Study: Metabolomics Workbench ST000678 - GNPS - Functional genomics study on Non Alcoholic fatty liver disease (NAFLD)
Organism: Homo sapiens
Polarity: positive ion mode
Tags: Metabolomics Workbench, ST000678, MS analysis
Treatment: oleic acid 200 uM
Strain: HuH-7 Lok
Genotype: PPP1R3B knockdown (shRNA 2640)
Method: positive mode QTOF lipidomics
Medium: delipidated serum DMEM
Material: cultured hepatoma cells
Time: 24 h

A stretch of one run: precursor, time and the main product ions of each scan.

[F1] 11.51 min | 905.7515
{577.521, 12}; {578.521, 15}; {603.536, 17}; {604.536, 49}; {605.543, 64}; {606.545, 100}; {631.561, 8}; {632.564, 7}; {632.585, 6}; {888.778, 3}; {888.811, 3}; {905.745, 56}

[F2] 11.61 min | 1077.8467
{369.354, 4}; {370.350, 3}; {507.251, 2}; {760.566, 5}; {993.894, 2}; {995.833, 4}; {995.864, 4}; {995.892, 14}; {995.923, 6}; {1000.814, 9}; {1012.825, 3}; {1017.882, 2}; {1019.900, 100}; {1030.822, 7}; {1033.853, 7}; {1060.865, 3}

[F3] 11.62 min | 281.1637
{121.029, 5}; {122.032, 3}; {123.032, 4}; {149.023, 57}; {150.026, 85}; {151.028, 100}; {205.086, 4}; {206.089, 9}; {207.092, 19}; {281.164, 27}

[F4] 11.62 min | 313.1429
{65.044, 2}; {88.113, 4}; {91.055, 87}; {105.024, 7}; {149.023, 100}; {205.085, 39}; {212.125, 3}; {239.071, 5}; {263.232, 2}; {269.022, 7}; {269.046, 2}; {271.133, 4}; {277.219, 5}; {296.146, 3}; {296.196, 4}; {313.139, 51}

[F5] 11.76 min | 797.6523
{524.465, 1}; {524.483, 1}; {524.498, 1}; {551.478, 2}; {552.517, 1}; {746.504, 1}; {797.654, 100}

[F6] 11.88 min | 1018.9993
{603.536, 18}; {604.538, 47}; {605.542, 39}; {632.570, 3}; {633.573, 3}; {690.649, 4}; {691.655, 4}; {717.676, 22}; {718.680, 79}; {719.683, 100}; {1001.939, 6}

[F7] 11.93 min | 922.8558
{367.334, 2}; {369.357, 2}; {473.433, 1}; {577.519, 2}; {621.562, 3}; {623.571, 62}; {649.591, 24}; {922.849, 100}

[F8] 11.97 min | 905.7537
{577.518, 10}; {578.524, 11}; {603.529, 20}; {604.539, 53}; {605.542, 76}; {606.550, 100}; {631.557, 5}; {632.564, 13}; {888.807, 5}

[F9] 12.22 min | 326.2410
{59.051, 4}; {84.081, 2}; {88.113, 46}; {89.117, 3}; {102.127, 3}; {151.033, 2}; {155.031, 14}; {171.113, 2}; {175.135, 2}; {181.014, 3}; {183.076, 3}; {207.097, 3}; {225.076, 3}; {229.104, 8}; {239.140, 2}; {239.162, 2}; {242.185, 2}; {243.164, 3}; {265.988, 12}; {266.153, 2}; {266.987, 6}; {281.166, 7}; {284.159, 6}; {284.959, 4}; {285.168, 94}; {309.157, 4}; {309.229, 35}; {326.240, 100}

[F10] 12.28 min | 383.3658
{189.163, 2}; {287.274, 3}; {301.140, 100}; {301.289, 10}; {313.288, 5}; {383.364, 59}
